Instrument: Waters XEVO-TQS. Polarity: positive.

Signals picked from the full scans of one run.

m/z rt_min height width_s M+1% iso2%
497.373 6.98 1.3e8 10 - -
497.437 6.98 1.3e8 10 - -
497.501 6.98 1.3e8 10 - -
497.565 6.98 1.3e8 8 - -
497.629 6.98 1.3e8 8 - -
497.693 6.98 1.3e8 6 - -
497.757 6.98 1.3e8 8 - -
497.821 6.98 1.3e8 6 - -
497.885 6.98 1.3e8 10 - -
497.949 6.98 1.3e8 6 - -
498.013 6.98 1.3e8 8 - -
498.077 6.98 1.3e8 6 - -
499.294 6.98 1.3e8 12 - -
499.422 6.98 1.3e8 10 - -
496.092 6.98 1.3e8 18 - -
497.309 6.98 1.3e8 10 - -
496.156 6.98 1.3e8 18 - -
496.220 6.98 1.3e8 18 - -
496.284 6.98 1.3e8 18 - -
496.348 6.98 1.3e8 18 - -
496.412 6.98 1.3e8 18 - -
496.477 6.98 1.3e8 18 - -
496.541 6.98 1.3e8 18 - -
496.605 6.98 1.3e8 18 - -
496.669 6.98 1.3e8 18 - -
496.733 6.98 1.3e8 16 - -
496.797 6.98 1.3e8 16 - -
496.861 6.98 1.3e8 16 - -
496.925 6.98 1.3e8 16 - -
496.989 6.98 1.3e8 16 - -
497.053 6.98 1.3e8 14 - -
497.117 6.98 1.3e8 12 - -
497.181 6.98 1.3e8 10 - -
497.245 6.98 1.3e8 10 - -
499.486 6.98 1.3e8 10 - -
271.997 7.02 1.3e8 8 - -
805.182 7.02 1.3e8 8 - -
805.246 7.02 1.3e8 8 - -
805.310 7.02 1.3e8 8 - -
805.374 7.02 1.3e8 8 - -
805.438 7.02 1.3e8 8 - -
805.502 7.02 1.3e8 8 - -
805.566 7.02 1.3e8 8 - -
805.630 7.02 1.3e8 8 - -
805.694 7.02 1.3e8 8 - -
847.882 7.02 1.3e8 8 - -
849.226 7.02 1.3e8 8 - -
849.290 7.02 1.3e8 8 - -
849.354 7.02 1.3e8 8 - -
849.418 7.02 1.3e8 8 - -
849.482 7.02 1.3e8 6 - -
849.546 7.02 1.3e8 6 - -
804.926 7.02 1.3e8 8 - -
759.857 7.02 1.3e8 8 - -
804.862 7.02 1.3e8 8 - -
761.137 7.02 1.3e8 10 - -
761.201 7.02 1.3e8 10 - -
761.329 7.02 1.3e8 10 - -
761.393 7.02 1.3e8 8 - -
761.522 7.02 1.3e8 8 - -
761.714 7.02 1.3e8 8 - -
803.838 7.02 1.3e8 8 - -
803.902 7.02 1.3e8 8 - -
761.073 7.02 1.3e8 10 - -
760.049 7.02 1.3e8 12 - -
760.113 7.02 1.3e8 12 - -
760.177 7.02 1.3e8 12 - -
760.241 7.02 1.3e8 12 - -
760.369 7.02 1.3e8 12 - -
760.497 7.02 1.3e8 12 - -
760.561 7.02 1.3e8 12 - -
760.625 7.02 1.3e8 10 - -
760.689 7.02 1.3e8 10 - -
760.881 7.02 1.3e8 10 - -
760.945 7.02 1.3e8 10 - -
761.009 7.02 1.3e8 10 - -
521.830 7.02 1.3e8 14 - -
805.822 7.02 1.3e8 6 - -
584.827 7.05 1.3e8 6 - -
583.867 7.05 1.3e8 12 - -
583.931 7.05 1.3e8 12 - -
583.995 7.05 1.3e8 12 - -
584.059 7.05 1.3e8 12 - -
584.123 7.05 1.3e8 14 - -
584.187 7.05 1.3e8 12 - -
584.251 7.05 1.3e8 6 - -
584.507 7.05 1.3e8 6 - -
584.571 7.05 1.3e8 6 - -
584.699 7.05 1.3e8 6 - -
584.763 7.05 1.3e8 6 - -
584.891 7.05 1.3e8 6 - -
584.955 7.05 1.3e8 6 - -
585.019 7.05 1.3e8 6 - -
716.260 7.05 1.3e8 12 - -
716.324 7.05 1.3e8 10 - -
716.388 7.05 1.3e8 12 - -
716.452 7.05 1.3e8 10 - -
716.516 7.05 1.3e8 10 - -
716.580 7.05 1.3e8 10 - -
716.644 7.05 1.3e8 10 - -
716.708 7.05 1.3e8 10 - -
716.772 7.05 1.3e8 10 - -
716.836 7.05 1.3e8 10 - -
716.900 7.05 1.3e8 10 - -
716.964 7.05 1.3e8 10 - -
717.028 7.05 1.3e8 10 - -
717.093 7.05 1.3e8 10 - -
717.156 7.05 1.3e8 8 - -
716.196 7.05 1.3e8 12 - -
715.876 7.05 1.3e8 10 - -
715.940 7.05 1.3e8 10 - -
716.004 7.05 1.3e8 10 - -
716.068 7.05 1.3e8 10 - -
716.132 7.05 1.3e8 10 - -
673.367 7.05 1.3e8 6 - -
673.431 7.05 1.3e8 6 - -
673.495 7.05 1.3e8 6 - -
759.921 7.05 1.3e8 10 - -
761.265 7.05 1.3e8 10 - -
761.457 7.05 1.3e8 8 - -
761.585 7.05 1.3e8 8 - -
761.649 7.05 1.3e8 8 - -
761.778 7.05 1.3e8 10 - -
759.985 7.05 1.3e8 12 - -
760.305 7.05 1.3e8 12 - -
760.433 7.05 1.3e8 12 - -
760.753 7.05 1.3e8 10 - -
760.817 7.05 1.3e8 10 - -
145.080 7.05 1.3e8 181 - -
629.194 7.05 1.3e8 6 - -
629.258 7.05 1.3e8 6 - -
583.803 7.05 1.3e8 12 - -
521.958 7.09 1.3e8 14 - -
522.022 7.09 1.3e8 14 - -
522.086 7.09 1.3e8 14 - -
522.150 7.09 1.3e8 14 - -
522.214 7.09 1.3e8 14 - -
522.278 7.09 1.3e8 14 - -
522.342 7.09 1.3e8 14 - -
522.406 7.09 1.3e8 14 - -
522.470 7.09 1.3e8 12 - -
522.534 7.09 1.3e8 12 - -
522.598 7.09 1.3e8 12 - -
144.824 7.09 1.3e8 181 - -
144.888 7.09 1.3e8 181 - -
144.952 7.09 1.3e8 181 - -
360.422 7.12 1.3e8 169 - -
145.016 7.12 1.3e8 181 - -
145.144 7.12 1.3e8 181 - -
144.760 7.12 1.3e8 181 - -
144.696 7.12 1.3e8 181 - -
144.632 7.12 1.3e8 179 - -
242.479 7.15 1.3e8 27 - -
242.543 7.15 1.3e8 27 - -
242.607 7.15 1.3e8 24 - -
242.671 7.15 1.3e8 18 - -
242.735 7.15 1.3e8 18 - -
242.414 7.15 1.3e8 27 - -
241.838 7.15 1.3e8 20 - -
241.902 7.15 1.3e8 24 - -
241.966 7.15 1.3e8 27 - -
242.030 7.15 1.3e8 27 - -
242.094 7.15 1.3e8 27 - -
242.158 7.15 1.3e8 27 - -
242.222 7.15 1.3e8 27 - -
242.286 7.15 1.3e8 27 - -
242.350 7.15 1.3e8 27 - -
145.208 7.19 1.3e8 179 - -
145.272 7.19 1.3e8 177 - -
359.590 7.22 1.3e8 167 - -
361.511 7.22 1.3e8 165 - -
678.297 7.26 1.3e8 8 - -
678.361 7.26 1.3e8 8 - -
678.425 7.26 1.3e8 8 - -
678.489 7.26 1.3e8 8 - -
678.553 7.26 1.3e8 8 - -
678.681 7.26 1.3e8 6 - -
678.745 7.26 1.3e8 6 - -
678.809 7.26 1.3e8 6 - -
678.233 7.26 1.3e8 8 - -
677.977 7.26 1.3e8 6 - -
678.041 7.26 1.3e8 8 - -
678.105 7.26 1.3e8 8 - -
678.169 7.26 1.3e8 8 - -
546.030 7.29 1.3e8 6 - -
546.094 7.29 1.3e8 8 - -
546.222 7.29 1.3e8 8 - -
546.286 7.29 1.3e8 8 - -
546.350 7.29 1.3e8 8 - -
546.414 7.29 1.3e8 8 - -
546.478 7.29 1.3e8 8 - -
546.542 7.29 1.3e8 6 - -
546.606 7.29 1.3e8 6 - -
502.303 7.29 1.3e8 8 - -
502.367 7.29 1.3e8 8 - -
502.431 7.29 1.3e8 8 - -
502.495 7.29 1.3e8 8 - -
502.559 7.29 1.3e8 8 - -
502.623 7.29 1.3e8 8 - -
590.141 7.29 1.3e8 8 - -
